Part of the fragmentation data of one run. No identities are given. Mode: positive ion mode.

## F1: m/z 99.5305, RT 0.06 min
<peaks>
56.961 Th / 18
59.046 Th / 24
60.041 Th / 44
64.925 Th / 2
70.061 Th / 3
80.973 Th / 8
81.071 Th / 3
97.009 Th / 100
</peaks>

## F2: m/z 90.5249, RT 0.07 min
<peaks>
56.961 Th / 100
72.043 Th / 5
73.063 Th / 21
</peaks>

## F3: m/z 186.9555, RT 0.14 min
<peaks>
84.960 Th / 100
97.009 Th / 4
102.972 Th / 13
106.995 Th / 4
120.984 Th / 18
125.006 Th / 5
125.989 Th / 8
138.995 Th / 88
144.001 Th / 5
157.007 Th / 11
162.012 Th / 16
166.034 Th / 4
174.990 Th / 21
184.974 Th / 8
</peaks>

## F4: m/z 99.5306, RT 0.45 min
<peaks>
56.961 Th / 25
60.041 Th / 61
69.030 Th / 3
80.993 Th / 6
97.009 Th / 100
</peaks>

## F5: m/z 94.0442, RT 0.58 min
<peaks>
58.994 Th / 21
59.995 Th / 2
62.021 Th / 6
69.025 Th / 3
71.028 Th / 62
72.027 Th / 9
77.008 Th / 14
78.032 Th / 2
80.034 Th / 100
81.033 Th / 18
82.014 Th / 8
83.038 Th / 5
89.041 Th / 11
92.045 Th / 2
</peaks>

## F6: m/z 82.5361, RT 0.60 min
<peaks>
58.994 Th / 12
60.992 Th / 2
69.024 Th / 5
71.028 Th / 37
80.034 Th / 100
</peaks>

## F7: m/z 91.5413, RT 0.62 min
<peaks>
58.994 Th / 6
62.021 Th / 5
69.025 Th / 2
71.028 Th / 52
77.008 Th / 4
78.032 Th / 1
80.034 Th / 100
81.033 Th / 9
82.014 Th / 8
83.038 Th / 1
89.041 Th / 11
</peaks>

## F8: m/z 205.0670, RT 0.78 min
<peaks>
61.026 Th / 5
62.980 Th / 8
80.948 Th / 61
85.029 Th / 100
113.022 Th / 6
125.005 Th / 5
125.988 Th / 6
132.009 Th / 5
138.995 Th / 18
144.105 Th / 14
150.019 Th / 11
164.925 Th / 29
175.030 Th / 6
188.999 Th / 7
</peaks>

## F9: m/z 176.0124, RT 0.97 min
<peaks>
62.999 Th / 4
72.985 Th / 4
78.996 Th / 21
88.982 Th / 4
97.009 Th / 100
106.994 Th / 83
116.979 Th / 45
125.006 Th / 58
130.011 Th / 7
134.990 Th / 4
143.017 Th / 4
148.022 Th / 11
153.001 Th / 6
158.007 Th / 4
</peaks>

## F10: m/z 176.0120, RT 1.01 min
<peaks>
62.999 Th / 4
72.985 Th / 4
78.997 Th / 23
88.982 Th / 4
97.009 Th / 100
106.994 Th / 77
116.979 Th / 38
125.006 Th / 48
130.011 Th / 5
134.991 Th / 3
143.017 Th / 3
148.023 Th / 7
153.002 Th / 5
158.007 Th / 2
</peaks>

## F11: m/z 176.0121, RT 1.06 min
<peaks>
62.999 Th / 4
72.985 Th / 3
78.996 Th / 24
88.982 Th / 3
97.009 Th / 100
106.994 Th / 83
116.979 Th / 44
125.006 Th / 52
130.011 Th / 5
134.990 Th / 3
143.017 Th / 3
148.022 Th / 9
153.001 Th / 4
158.007 Th / 3
</peaks>

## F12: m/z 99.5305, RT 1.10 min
<peaks>
56.960 Th / 16
60.041 Th / 59
69.034 Th / 5
80.993 Th / 5
87.003 Th / 7
97.009 Th / 100
</peaks>

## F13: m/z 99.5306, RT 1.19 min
<peaks>
56.961 Th / 25
60.041 Th / 38
68.995 Th / 4
72.041 Th / 4
80.973 Th / 8
97.009 Th / 100
</peaks>

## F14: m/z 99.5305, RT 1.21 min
<peaks>
45.027 Th / 3
55.050 Th / 5
56.961 Th / 17
60.041 Th / 49
69.031 Th / 7
80.973 Th / 13
95.021 Th / 5
97.009 Th / 100
</peaks>

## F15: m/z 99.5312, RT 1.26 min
<peaks>
46.058 Th / 5
56.961 Th / 20
59.046 Th / 46
60.041 Th / 69
69.033 Th / 6
80.994 Th / 10
97.009 Th / 100
</peaks>

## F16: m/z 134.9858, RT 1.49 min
<peaks>
56.961 Th / 100
71.028 Th / 20
74.031 Th / 4
80.034 Th / 78
81.033 Th / 10
89.041 Th / 31
94.046 Th / 18
95.045 Th / 4
97.009 Th / 4
97.992 Th / 4
103.052 Th / 5
110.999 Th / 4
116.969 Th / 5
118.038 Th / 4
</peaks>

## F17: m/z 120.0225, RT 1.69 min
<peaks>
56.961 Th / 7
59.069 Th / 2
60.042 Th / 2
60.983 Th / 3
78.997 Th / 8
88.024 Th / 14
95.020 Th / 2
97.009 Th / 100
97.030 Th / 16
102.015 Th / 12
104.011 Th / 2
115.022 Th / 3
118.038 Th / 3
118.090 Th / 2
</peaks>

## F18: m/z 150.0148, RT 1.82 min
<peaks>
56.961 Th / 9
78.997 Th / 21
80.992 Th / 12
87.005 Th / 15
88.014 Th / 14
96.011 Th / 17
97.009 Th / 100
99.005 Th / 27
104.011 Th / 13
113.966 Th / 10
122.022 Th / 43
125.005 Th / 11
132.007 Th / 8
150.018 Th / 16
</peaks>

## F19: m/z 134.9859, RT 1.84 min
<peaks>
56.961 Th / 100
71.028 Th / 19
72.027 Th / 3
80.034 Th / 71
81.033 Th / 13
83.038 Th / 11
89.040 Th / 25
92.044 Th / 8
94.046 Th / 14
94.068 Th / 3
97.009 Th / 5
103.053 Th / 3
110.999 Th / 3
118.039 Th / 6
</peaks>

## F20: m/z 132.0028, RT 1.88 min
<peaks>
56.961 Th / 72
68.992 Th / 5
72.935 Th / 8
80.034 Th / 4
87.005 Th / 44
88.024 Th / 40
90.949 Th / 6
96.011 Th / 100
97.030 Th / 67
105.017 Th / 14
108.961 Th / 18
113.966 Th / 31
122.967 Th / 7
126.973 Th / 10
</peaks>

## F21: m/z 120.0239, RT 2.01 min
<peaks>
56.961 Th / 9
59.070 Th / 2
60.983 Th / 4
78.997 Th / 7
88.024 Th / 10
97.009 Th / 100
97.030 Th / 10
99.005 Th / 2
102.015 Th / 12
104.011 Th / 2
115.021 Th / 3
118.038 Th / 1
118.088 Th / 2
120.027 Th / 29
</peaks>

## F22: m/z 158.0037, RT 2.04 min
<peaks>
56.961 Th / 100
58.062 Th / 24
84.960 Th / 74
97.009 Th / 41
97.993 Th / 12
102.972 Th / 16
106.995 Th / 16
113.039 Th / 12
120.984 Th / 21
125.005 Th / 24
126.972 Th / 9
130.985 Th / 24
134.015 Th / 16
138.995 Th / 96
</peaks>

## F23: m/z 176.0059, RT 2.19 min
<peaks>
62.999 Th / 5
72.985 Th / 4
78.997 Th / 27
88.982 Th / 3
97.009 Th / 100
106.994 Th / 82
116.979 Th / 44
120.027 Th / 3
125.006 Th / 45
130.011 Th / 6
134.991 Th / 3
148.023 Th / 7
153.002 Th / 4
158.007 Th / 3
</peaks>

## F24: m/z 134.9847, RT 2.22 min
<peaks>
56.961 Th / 100
71.028 Th / 22
74.974 Th / 8
80.034 Th / 69
80.945 Th / 4
81.034 Th / 10
83.038 Th / 6
89.041 Th / 22
91.055 Th / 5
94.046 Th / 16
97.009 Th / 7
98.956 Th / 4
103.054 Th / 4
116.969 Th / 8
</peaks>

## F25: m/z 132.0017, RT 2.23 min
<peaks>
56.961 Th / 100
72.936 Th / 15
79.017 Th / 6
87.005 Th / 58
88.024 Th / 49
90.949 Th / 15
96.011 Th / 100
97.030 Th / 75
105.017 Th / 20
106.018 Th / 6
108.961 Th / 27
113.967 Th / 34
122.968 Th / 7
126.972 Th / 11
</peaks>

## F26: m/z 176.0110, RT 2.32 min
<peaks>
62.999 Th / 5
72.985 Th / 3
78.997 Th / 26
88.982 Th / 3
97.009 Th / 100
106.994 Th / 74
116.979 Th / 38
125.006 Th / 43
130.011 Th / 5
134.991 Th / 3
143.017 Th / 2
148.023 Th / 6
153.002 Th / 4
158.007 Th / 2
</peaks>

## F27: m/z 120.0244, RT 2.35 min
<peaks>
56.961 Th / 10
58.061 Th / 1
59.070 Th / 2
60.984 Th / 3
78.997 Th / 7
84.960 Th / 2
88.024 Th / 14
95.020 Th / 1
97.009 Th / 100
97.031 Th / 14
102.015 Th / 11
115.022 Th / 4
118.090 Th / 2
120.027 Th / 27
</peaks>

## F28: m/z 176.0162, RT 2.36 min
<peaks>
62.999 Th / 5
72.985 Th / 4
78.997 Th / 27
88.982 Th / 3
97.009 Th / 100
106.994 Th / 75
116.979 Th / 38
125.006 Th / 43
130.011 Th / 5
134.990 Th / 3
148.023 Th / 7
153.002 Th / 4
158.007 Th / 3
176.018 Th / 3
</peaks>

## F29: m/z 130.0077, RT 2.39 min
<peaks>
56.961 Th / 60
74.975 Th / 9
77.998 Th / 8
79.018 Th / 5
87.005 Th / 60
88.024 Th / 35
96.011 Th / 100
97.030 Th / 65
105.016 Th / 14
106.018 Th / 7
108.960 Th / 6
113.966 Th / 41
122.967 Th / 9
126.973 Th / 6
</peaks>

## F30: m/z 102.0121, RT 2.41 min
<peaks>
45.050 Th / 6
55.049 Th / 6
57.066 Th / 11
60.041 Th / 100
60.078 Th / 23
71.027 Th / 14
74.059 Th / 11
97.010 Th / 12
100.077 Th / 67
</peaks>

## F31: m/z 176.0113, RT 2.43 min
<peaks>
62.999 Th / 6
72.985 Th / 5
78.997 Th / 27
88.982 Th / 4
97.009 Th / 100
106.994 Th / 83
116.979 Th / 43
120.027 Th / 2
125.006 Th / 45
130.011 Th / 6
134.991 Th / 4
148.023 Th / 8
153.001 Th / 5
158.007 Th / 3
</peaks>

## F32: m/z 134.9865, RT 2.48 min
<peaks>
56.961 Th / 100
71.028 Th / 22
72.027 Th / 5
74.974 Th / 7
80.034 Th / 76
81.033 Th / 9
83.038 Th / 14
89.040 Th / 30
90.039 Th / 8
92.044 Th / 10
94.046 Th / 17
97.009 Th / 5
103.053 Th / 6
116.969 Th / 12
</peaks>

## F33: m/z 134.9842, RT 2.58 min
<peaks>
56.961 Th / 100
71.028 Th / 19
72.026 Th / 4
80.034 Th / 58
81.033 Th / 8
82.014 Th / 3
89.040 Th / 30
90.039 Th / 7
92.044 Th / 10
92.987 Th / 6
94.046 Th / 6
97.009 Th / 5
103.052 Th / 3
116.969 Th / 8
</peaks>

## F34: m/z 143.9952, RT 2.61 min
<peaks>
56.961 Th / 63
61.004 Th / 4
70.011 Th / 11
79.018 Th / 26
80.993 Th / 2
84.960 Th / 3
88.024 Th / 100
90.021 Th / 3
97.030 Th / 40
99.005 Th / 7
100.035 Th / 3
102.015 Th / 4
120.027 Th / 7
122.023 Th / 3
</peaks>

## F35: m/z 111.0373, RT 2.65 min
<peaks>
47.007 Th / 1
55.049 Th / 1
56.961 Th / 100
79.018 Th / 2
88.024 Th / 9
90.949 Th / 2
92.987 Th / 5
96.011 Th / 14
97.030 Th / 7
105.017 Th / 3
108.961 Th / 4
</peaks>

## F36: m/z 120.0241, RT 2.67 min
<peaks>
56.961 Th / 9
59.069 Th / 2
60.983 Th / 3
78.997 Th / 7
88.024 Th / 13
97.009 Th / 100
99.005 Th / 3
102.015 Th / 9
104.011 Th / 1
115.021 Th / 4
118.089 Th / 3
120.027 Th / 29
</peaks>

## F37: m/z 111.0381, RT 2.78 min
<peaks>
56.961 Th / 100
69.070 Th / 1
87.005 Th / 7
88.024 Th / 9
92.986 Th / 4
95.026 Th / 1
96.011 Th / 14
97.030 Th / 8
105.016 Th / 5
108.961 Th / 2
</peaks>

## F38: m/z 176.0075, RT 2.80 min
<peaks>
62.999 Th / 5
72.985 Th / 4
78.997 Th / 27
88.982 Th / 3
97.009 Th / 100
106.994 Th / 76
116.979 Th / 39
120.027 Th / 2
125.006 Th / 45
130.011 Th / 5
134.990 Th / 3
148.022 Th / 7
153.001 Th / 4
158.007 Th / 3
</peaks>

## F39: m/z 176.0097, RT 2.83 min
<peaks>
62.999 Th / 5
72.985 Th / 4
78.997 Th / 29
88.982 Th / 4
97.009 Th / 100
106.994 Th / 89
116.979 Th / 43
120.027 Th / 3
125.006 Th / 47
130.011 Th / 6
134.991 Th / 4
148.023 Th / 8
153.002 Th / 5
158.007 Th / 3
</peaks>

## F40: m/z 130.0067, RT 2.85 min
<peaks>
56.961 Th / 72
74.974 Th / 6
77.998 Th / 6
79.017 Th / 7
87.005 Th / 74
88.024 Th / 49
96.011 Th / 100
97.030 Th / 68
99.016 Th / 6
105.017 Th / 28
110.022 Th / 6
111.971 Th / 6
113.966 Th / 41
122.967 Th / 12
</peaks>

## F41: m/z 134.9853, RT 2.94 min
<peaks>
56.961 Th / 100
71.027 Th / 17
74.975 Th / 3
80.034 Th / 50
81.033 Th / 9
87.043 Th / 3
89.040 Th / 28
90.039 Th / 7
92.045 Th / 9
94.046 Th / 11
97.008 Th / 4
99.005 Th / 3
103.053 Th / 4
116.969 Th / 8
</peaks>

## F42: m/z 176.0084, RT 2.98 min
<peaks>
62.999 Th / 5
72.985 Th / 4
78.997 Th / 27
88.982 Th / 3
97.009 Th / 100
106.994 Th / 73
116.979 Th / 38
120.027 Th / 2
125.006 Th / 43
130.011 Th / 5
134.990 Th / 3
148.023 Th / 6
153.002 Th / 4
158.007 Th / 3
</peaks>

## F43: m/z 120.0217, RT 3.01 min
<peaks>
56.961 Th / 8
59.070 Th / 2
60.983 Th / 3
78.996 Th / 6
88.024 Th / 9
97.009 Th / 100
97.030 Th / 14
102.015 Th / 9
102.972 Th / 1
115.021 Th / 4
118.038 Th / 3
</peaks>

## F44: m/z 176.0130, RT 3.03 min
<peaks>
62.999 Th / 5
72.985 Th / 4
78.997 Th / 28
88.982 Th / 3
97.009 Th / 100
106.994 Th / 84
116.979 Th / 44
125.006 Th / 45
130.011 Th / 5
134.990 Th / 4
143.017 Th / 2
148.022 Th / 7
153.001 Th / 4
158.007 Th / 3
</peaks>

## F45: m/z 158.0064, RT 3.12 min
<peaks>
56.961 Th / 100
58.062 Th / 30
84.960 Th / 73
97.009 Th / 41
97.970 Th / 9
102.972 Th / 11
106.994 Th / 19
108.960 Th / 11
116.979 Th / 11
120.983 Th / 14
125.006 Th / 30
130.986 Th / 21
134.015 Th / 13
138.995 Th / 90
</peaks>

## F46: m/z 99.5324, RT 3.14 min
<peaks>
56.961 Th / 12
59.046 Th / 12
60.041 Th / 30
69.031 Th / 3
80.974 Th / 5
97.009 Th / 100
97.031 Th / 7
</peaks>

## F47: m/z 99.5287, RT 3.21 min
<peaks>
56.960 Th / 17
58.025 Th / 8
60.041 Th / 15
60.983 Th / 3
62.926 Th / 3
69.031 Th / 3
74.096 Th / 2
78.998 Th / 3
80.975 Th / 4
88.025 Th / 2
97.009 Th / 100
</peaks>

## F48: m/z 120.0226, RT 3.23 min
<peaks>
56.960 Th / 6
59.069 Th / 1
60.983 Th / 3
78.997 Th / 7
84.960 Th / 4
88.024 Th / 9
97.009 Th / 100
97.030 Th / 10
102.015 Th / 9
115.021 Th / 2
118.089 Th / 3
</peaks>

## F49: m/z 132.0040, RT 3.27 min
<peaks>
56.961 Th / 100
72.935 Th / 5
74.975 Th / 7
77.998 Th / 9
79.017 Th / 9
87.005 Th / 62
88.024 Th / 41
90.949 Th / 8
96.011 Th / 68
97.030 Th / 82
105.017 Th / 21
108.961 Th / 24
113.966 Th / 35
126.972 Th / 17
</peaks>

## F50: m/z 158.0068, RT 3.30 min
<peaks>
56.961 Th / 100
58.061 Th / 27
84.960 Th / 76
97.010 Th / 37
97.993 Th / 12
102.972 Th / 11
106.994 Th / 13
113.039 Th / 11
120.984 Th / 16
125.006 Th / 24
130.985 Th / 18
131.978 Th / 8
134.016 Th / 8
138.995 Th / 88
</peaks>

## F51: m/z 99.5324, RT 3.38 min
<peaks>
56.961 Th / 19
59.046 Th / 18
60.041 Th / 42
70.062 Th / 5
80.972 Th / 6
83.086 Th / 3
97.010 Th / 100
</peaks>

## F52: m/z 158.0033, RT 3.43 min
<peaks>
56.961 Th / 100
58.061 Th / 30
84.960 Th / 67
97.009 Th / 35
102.973 Th / 14
106.994 Th / 10
116.980 Th / 8
120.984 Th / 13
125.006 Th / 26
126.972 Th / 9
130.986 Th / 13
131.978 Th / 10
134.017 Th / 12
138.996 Th / 77
</peaks>

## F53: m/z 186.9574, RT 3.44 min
<peaks>
84.960 Th / 100
88.953 Th / 3
102.972 Th / 11
120.984 Th / 15
125.990 Th / 8
130.969 Th / 2
137.991 Th / 2
138.996 Th / 75
144.002 Th / 4
157.007 Th / 7
162.012 Th / 14
166.991 Th / 3
174.990 Th / 16
184.974 Th / 9
</peaks>

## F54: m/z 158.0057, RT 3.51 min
<peaks>
56.961 Th / 92
58.061 Th / 27
84.960 Th / 100
97.009 Th / 35
97.993 Th / 10
102.972 Th / 20
106.994 Th / 13
113.039 Th / 10
116.969 Th / 10
120.984 Th / 15
125.006 Th / 31
130.985 Th / 19
134.017 Th / 16
138.995 Th / 92
</peaks>

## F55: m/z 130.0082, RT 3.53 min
<peaks>
56.961 Th / 69
72.936 Th / 5
74.974 Th / 5
77.998 Th / 5
79.018 Th / 9
87.005 Th / 64
88.024 Th / 44
96.011 Th / 100
97.030 Th / 68
99.014 Th / 5
105.017 Th / 17
106.036 Th / 5
113.966 Th / 34
122.967 Th / 8
</peaks>

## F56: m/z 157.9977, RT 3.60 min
<peaks>
56.961 Th / 100
58.062 Th / 22
84.960 Th / 82
97.009 Th / 31
97.993 Th / 9
102.973 Th / 15
106.995 Th / 16
108.961 Th / 10
113.039 Th / 9
120.984 Th / 11
125.006 Th / 27
130.986 Th / 11
131.979 Th / 10
138.995 Th / 68
</peaks>

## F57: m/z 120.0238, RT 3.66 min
<peaks>
56.961 Th / 9
59.070 Th / 1
60.983 Th / 1
78.997 Th / 6
88.024 Th / 8
95.021 Th / 1
97.009 Th / 100
97.030 Th / 14
99.006 Th / 2
102.015 Th / 8
115.021 Th / 2
118.089 Th / 2
120.027 Th / 27
</peaks>

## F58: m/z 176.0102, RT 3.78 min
<peaks>
62.999 Th / 5
72.985 Th / 4
78.997 Th / 27
88.982 Th / 4
97.009 Th / 100
106.994 Th / 78
116.979 Th / 39
120.027 Th / 2
125.006 Th / 44
130.011 Th / 5
134.991 Th / 3
148.023 Th / 8
153.002 Th / 4
158.007 Th / 3
</peaks>

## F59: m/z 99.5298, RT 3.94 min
<peaks>
53.033 Th / 3
56.961 Th / 17
60.041 Th / 37
80.973 Th / 4
97.009 Th / 100
</peaks>

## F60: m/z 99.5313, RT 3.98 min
<peaks>
55.051 Th / 4
56.961 Th / 8
60.041 Th / 27
64.923 Th / 4
72.050 Th / 3
74.975 Th / 4
80.973 Th / 9
95.021 Th / 4
97.010 Th / 100
</peaks>

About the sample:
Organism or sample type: Taonia atomaria
Instrument: LCMS-qTOF
Study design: Surface metabolites of the brown alga Taonia atomaria were extracted by a brief methanol dip as part of the EMBRC-France EMPREINTES project.
Preparation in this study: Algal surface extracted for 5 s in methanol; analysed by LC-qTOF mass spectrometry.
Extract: methanol, 5 s surface dip
Material: algal surface extract
Title: Taonia atomaria EMPREINTES project
Tags: Seaweed Surface Metabolomics
